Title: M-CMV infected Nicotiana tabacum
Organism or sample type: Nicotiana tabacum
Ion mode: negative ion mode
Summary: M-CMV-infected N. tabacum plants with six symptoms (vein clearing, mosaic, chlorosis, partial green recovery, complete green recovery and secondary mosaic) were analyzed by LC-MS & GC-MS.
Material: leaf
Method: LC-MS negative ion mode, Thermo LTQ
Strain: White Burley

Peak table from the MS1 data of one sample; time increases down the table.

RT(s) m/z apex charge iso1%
37 325.0 7.8e3 - -
37 342.9 6.7e3 - -
37 278.2 6.6e3 - -
37 345.0 6.4e3 - -
37 233.0 6.2e3 - -
37 213.0 6.1e3 - -
37 308.0 5.9e3 - -
37 289.0 5.7e3 - -
37 218.1 5.3e3 - -
37 254.0 1.2e4 - -
37 226.9 1.2e4 1 28
37 210.9 1.1e4 - -
37 197.9 1.0e4 - -
37 168.0 6.7e3 - -
37 229.0 6.6e3 - -
37 204.1 6.4e3 - -
37 113.0 5.7e3 - -
37 220.1 5.7e3 - -
37 206.1 5.6e3 - -
37 253.0 5.0e3 - -
37 152.9 4.8e3 - -
38 210.0 3.3e4 - -
38 167.0 2.1e4 - -
38 110.9 1.1e4 - -
38 109.0 1.1e4 - -
38 169.0 8.6e3 - -
38 211.9 7.7e3 - -
38 124.9 1.3e5 1 3
38 131.0 6.0e4 - -
38 135.9 3.4e4 - -
38 138.0 2.0e4 1 19
38 236.9 1.3e4 - -
38 236.0 1.1e4 - -
38 137.0 8.0e3 - -
38 205.1 6.4e3 - -
38 336.9 5.5e3 - -
38 239.0 5.5e3 - -
38 234.9 5.3e3 - -
39 162.9 2.2e5 1 4
39 263.8 3.3e4 1 14
39 194.0 1.4e4 - -
39 465.8 1.2e4 1 21
39 363.7 9.2e3 - -
39 337.9 8.0e3 1 35
39 438.8 5.7e3 - -
39 161.9 6.9e4 - -
39 262.9 2.5e4 - -
39 364.8 1.6e4 - -
39 261.9 1.5e4 - -
39 108.0 1.2e4 - -
39 260.9 1.0e4 - -
39 566.7 8.7e3 1 24
39 219.0 6.8e3 - -
39 464.7 6.2e3 - -
39 284.0 6.1e3 - -
39 667.7 5.7e3 - -
39 361.7 5.5e3 - -
40 123.9 2.6e5 - -
40 208.1 4.2e4 - -
40 246.1 3.9e4 1 19
40 346.9 7.9e3 - -
40 429.9 5.7e3 - -
40 145.1 3.9e5 - -
40 249.1 1.5e5 1 8
40 329.1 4.5e4 1 26
40 248.3 2.3e4 - -
40 245.0 2.1e4 - -
40 291.1 1.5e4 - -
40 315.2 1.3e4 1 17
40 286.0 1.2e4 - -
40 554.0 8.2e3 1 34
40 268.1 8.1e3 - -
40 287.0 7.5e3 - -
40 308.1 6.1e3 - -
40 230.1 6.0e3 - -
40 285.1 6.0e3 - -
40 553.1 5.4e3 - -
40 499.1 5.1e3 - -
40 405.1 4.8e3 - -
41 332.1 1.9e5 1 16
41 118.1 4.9e4 - -
41 191.1 4.8e4 - -
41 232.1 4.4e4 1 16
41 372.2 2.8e4 - -
41 370.0 2.7e4 1 34
41 318.2 2.6e4 1 33
41 224.1 2.4e4 - -
41 149.1 2.0e4 - -
41 305.2 1.7e4 1 21
41 105.0 1.5e4 1 13
41 513.1 1.4e4 1 35
41 82.9 1.4e4 - -
41 459.3 1.3e4 1 30
41 557.1 1.2e4 1 19
41 362.9 1.1e4 - -
41 369.2 1.1e4 - -
41 166.2 9.4e3 - -
41 104.0 8.5e3 - -
41 311.2 7.9e3 - -
41 516.0 7.6e3 - -
41 183.1 7.6e3 - -
41 475.3 7.5e3 - -
41 500.2 7.2e3 - -
41 487.0 7.0e3 1 30
41 317.2 6.0e3 - -
41 270.1 5.7e3 - -
41 684.1 5.5e3 1 70
41 353.2 5.2e3 - -
41 313.2 5.2e3 - -
41 381.2 4.9e3 - -
41 538.2 4.7e3 - -
41 186.1 4.6e5 1 7
41 185.3 1.5e5 - -
41 373.2 6.5e4 1 28
41 222.1 5.3e4 - -
41 366.0 3.9e4 - -
41 325.1 3.9e4 1 20
41 184.2 3.3e4 - -
41 167.2 1.9e4 - -
41 341.1 1.2e4 1 29
41 411.1 1.2e4 1 35
41 365.2 1.2e4 - -
41 168.2 1.1e4 - -
41 487.3 8.0e3 1 26
41 298.2 6.7e3 - -
41 221.1 6.6e3 - -
41 515.5 6.2e3 - -
41 354.2 6.0e3 - -
41 541.1 6.0e3 - -
41 410.1 5.6e3 - -
41 547.0 5.2e3 - -
41 179.1 2.8e5 1 7
41 173.2 3.5e4 1 15
41 215.1 3.3e4 1 12
41 133.1 2.4e4 - -
41 225.1 2.0e4 - -
41 367.1 1.7e4 1 30
41 359.1 1.3e4 - -
41 119.0 1.2e4 - -
41 157.1 9.1e3 - -
41 360.1 8.7e3 - -
41 117.1 8.3e3 - -
41 143.1 8.2e3 - -
41 404.1 8.2e3 - -
41 102.1 8.0e3 - -
41 357.2 6.3e3 - -
41 151.2 6.2e3 - -
42 242.1 5.0e4 1 10
42 89.1 2.1e4 - -
42 279.0 9.3e3 - -
42 226.1 6.8e3 - -
42 134.3 5.8e3 - -
42 87.0 2.2e4 - -
42 129.1 5.9e3 - -
43 128.0 1.9e4 - -
43 364.1 7.4e3 - -
43 88.1 7.3e3 - -
43 121.0 5.8e3 - -
43 154.1 2.5e4 1 14
44 91.0 3.4e4 - -
44 355.1 7.6e3 - -
44 137.1 6.1e3 - -
44 160.9 7.6e4 - -
44 260.7 1.6e4 - -
44 283.2 8.4e3 - -
44 189.2 8.2e3 - -
44 200.9 5.6e3 - -
45 114.1 1.1e4 - -
45 259.1 6.3e3 - -
45 415.2 2.6e4 1 19
46 160.3 1.4e4 - -
46 253.1 1.1e4 - -
46 453.2 7.8e3 1 24
47 158.1 1.1e4 - -
47 144.2 5.4e3 - -
47 284.1 9.2e3 - -
48 188.0 1.3e4 - -
49 173.1 1.9e4 - -
49 341.1 7.3e4 1 15
49 404.1 9.8e3 1 17
49 422.8 6.8e3 1 26
49 363.1 6.8e3 1 33
51 222.7 1.8e4 - -
52 116.1 4.0e4 - -
53 174.0 5.3e3 - -
53 260.0 5.3e3 - -
57 329.0 6.9e3 1 15
61 395.1 9.4e3 1 17
61 197.0 9.1e3 1 20
64 151.0 3.1e5 1 6
64 208.9 1.4e4 1 21
64 343.1 1.0e4 1 28
64 268.8 7.4e3 1 12
64 312.6 5.8e3 1 17
65 148.1 7.1e3 - -
68 122.0 4.9e3 - -
69 330.0 1.3e4 1 15
70 100.0 6.1e3 - -
70 246.9 2.1e4 1 10
71 217.9 1.5e5 1 11
71 309.1 6.0e3 1 16
71 180.1 3.8e4 1 9
73 168.0 2.9e4 1 10
74 150.0 7.1e3 - -
74 187.1 6.3e3 - -
75 242.1 8.3e3 1 19
76 244.0 1.8e4 1 14
80 328.8 7.3e3 1 21
82 243.0 3.1e5 1 10
82 486.9 3.1e4 1 19
82 111.0 2.0e4 - -
82 315.1 1.7e4 1 12
82 289.0 1.7e4 1 18
82 283.1 9.9e3 1 25
82 342.8 6.3e3 - -
82 558.9 5.0e3 1 24
82 306.0 2.9e4 1 17
83 279.0 2.1e4 1 11
83 377.0 1.6e4 1 18
83 281.0 7.2e3 1 12
83 133.0 5.5e5 1 6
83 191.1 5.8e3 - -
84 130.1 1.2e5 1 9
84 341.0 5.3e3 - -
85 218.1 6.6e4 1 13
85 355.1 7.2e3 1 22
86 237.1 6.5e3 1 13
86 236.8 9.3e3 1 9
87 243.0 4.6e4 1 10
87 346.1 1.5e4 1 16
88 216.0 7.4e3 - -
89 305.1 8.5e3 - -
90 285.1 1.4e4 1 13
92 501.2 5.9e3 1 20
94 385.1 4.0e4 1 18
96 197.0 3.0e4 1 8
96 299.1 1.4e4 1 16
96 180.0 5.0e3 - -
96 355.1 4.8e3 1 21
96 134.0 1.9e5 1 9
96 293.1 8.0e3 - -
97 260.9 8.6e3 1 14
97 232.1 8.1e3 1 18
100 293.1 1.3e4 1 12
101 473.3 7.2e3 1 22
103 330.2 2.4e4 1 13
104 136.0 1.5e4 - -
108 307.1 8.2e3 1 17
108 251.1 5.7e3 1 13
112 355.0 6.9e3 1 18
115 172.1 1.7e5 1 10
115 171.1 8.3e4 - -
115 170.1 5.0e4 - -
115 169.1 1.8e4 - -
116 337.1 2.8e4 1 15
117 164.0 2.4e5 1 12
121 241.1 7.6e3 - -
121 186.0 1.3e4 - -
125 146.0 5.2e3 - -
126 129.0 4.9e3 - -
128 367.1 1.3e4 1 17
129 349.3 5.0e3 1 19
130 208.1 1.1e6 1 12
130 417.1 1.9e5 1 28
130 207.1 6.4e4 - -
130 254.0 2.1e4 - -
130 648.4 1.4e4 1 61
130 664.4 1.1e4 1 42
130 439.3 1.1e4 1 39
130 455.3 6.3e3 1 38
130 626.8 5.6e3 - -
130 253.4 6.7e3 - -
130 206.3 5.8e3 - -
131 415.5 9.7e3 - -
131 412.1 1.0e4 1 31
132 203.1 1.9e5 1 11
132 407.0 1.2e4 1 23
137 337.1 1.1e4 1 23
140 307.2 5.1e3 1 21
145 299.1 9.6e3 1 18
145 337.1 3.6e4 1 17
148 421.1 1.0e4 1 22
150 351.1 1.7e4 1 16
152 191.0 6.2e3 1 19
154 126.1 2.0e4 1 15
154 467.2 6.3e3 1 27
161 319.0 1.4e4 1 19
163 261.1 7.2e3 - -
165 319.0 1.2e4 - -
167 683.1 4.8e3 1 41
167 472.3 8.9e3 1 27
170 171.1 1.1e4 - -
170 203.1 5.4e3 1 15
171 164.0 1.2e4 - -
174 146.0 5.6e3 - -
175 686.4 1.4e4 1 41
176 293.2 6.9e3 1 17
176 198.0 1.7e6 1 10
176 200.0 5.3e5 1 10
176 396.9 2.3e5 1 24
176 398.9 1.4e5 1 19
176 419.1 1.2e4 1 27
176 243.8 1.1e4 1 25
176 600.1 1.0e4 1 32
176 421.2 9.9e3 1 29
176 620.2 9.3e3 1 52
176 634.2 8.7e3 1 38
176 234.1 8.2e3 1 20
176 636.3 7.6e3 1 29
176 618.3 6.7e3 - -
176 819.0 6.3e3 1 47
176 823.0 5.6e3 - -
176 236.0 4.9e3 - -
176 437.1 4.9e3 1 23
176 622.3 4.7e3 1 24
176 821.0 9.8e3 1 45
176 282.0 9.8e3 - -
177 468.0 3.6e4 1 22
177 269.2 2.6e4 1 16
177 470.0 1.2e4 1 26
177 702.3 5.8e4 1 33
179 681.1 2.3e4 1 37
181 716.3 5.1e3 1 36
182 227.0 9.3e3 1 21
182 215.2 1.4e4 1 11
182 188.9 6.5e3 1 17
182 191.0 5.2e3 1 14
185 686.2 1.0e4 1 32
185 716.3 5.8e3 1 36
185 702.3 1.8e4 1 31
185 385.1 1.2e4 1 20
187 146.0 4.9e3 - -
188 387.1 1.1e4 1 23
188 430.9 7.6e3 1 22
190 243.9 4.4e5 1 9
190 242.1 4.2e5 1 11
190 486.8 5.9e4 1 32
190 484.9 3.3e4 - -
190 488.8 2.7e4 1 18
190 779.8 6.8e3 1 29
190 326.0 5.0e3 - -
191 509.0 8.1e3 1 27
191 777.8 6.2e3 1 54
191 328.0 5.4e3 1 36
193 229.1 5.7e3 1 17
194 698.2 1.5e4 1 39
195 535.2 2.2e4 1 28
195 598.1 4.9e3 1 27
196 413.3 5.7e3 1 23
198 146.0 5.4e3 - -
199 521.2 6.3e3 1 26
201 821.3 7.4e3 1 41
207 449.3 1.4e4 1 20
208 454.8 6.8e3 - -
208 411.1 6.2e3 1 27
209 419.3 7.0e3 1 26
210 519.1 8.5e3 1 26
211 625.3 8.8e3 1 26
212 299.2 1.8e4 1 17
218 431.3 1.1e4 1 28
219 821.3 5.9e4 1 41
222 481.2 1.1e4 1 23
223 463.2 6.2e3 1 23
227 517.2 7.7e3 1 21
228 325.3 4.2e4 1 18
228 162.1 4.9e3 - -
229 835.4 4.9e4 1 43
232 369.0 5.5e3 1 27
234 805.4 6.7e3 1 42
237 481.2 1.1e4 1 27
237 357.2 6.1e3 1 19
239 819.3 7.1e3 1 38
244 242.2 3.9e4 1 15
249 158.1 1.6e6 1 8
249 157.2 2.2e5 - -
249 805.4 1.0e4 1 58
249 204.1 5.3e3 - -
249 93.0 2.2e4 - -
249 155.4 1.4e4 - -
250 327.3 7.1e5 1 18
250 654.9 4.0e4 1 25
250 349.2 9.6e3 1 17
250 363.0 8.2e3 1 24
250 677.4 7.3e3 1 53
250 411.1 6.2e3 1 29
253 321.2 4.9e3 1 22
257 329.3 6.0e3 1 23
258 451.3 5.9e3 1 41
263 329.3 4.8e5 1 19
263 659.0 1.8e4 1 49
263 351.2 7.7e3 1 23
263 413.0 7.0e3 1 30
263 365.1 6.2e3 - -
265 803.4 3.4e4 1 47
267 329.3 4.2e4 1 22
267 353.3 1.5e4 1 23
268 532.5 7.0e3 1 33
270 456.3 6.0e3 1 29
270 92.1 6.5e3 - -
271 311.2 9.5e3 1 26
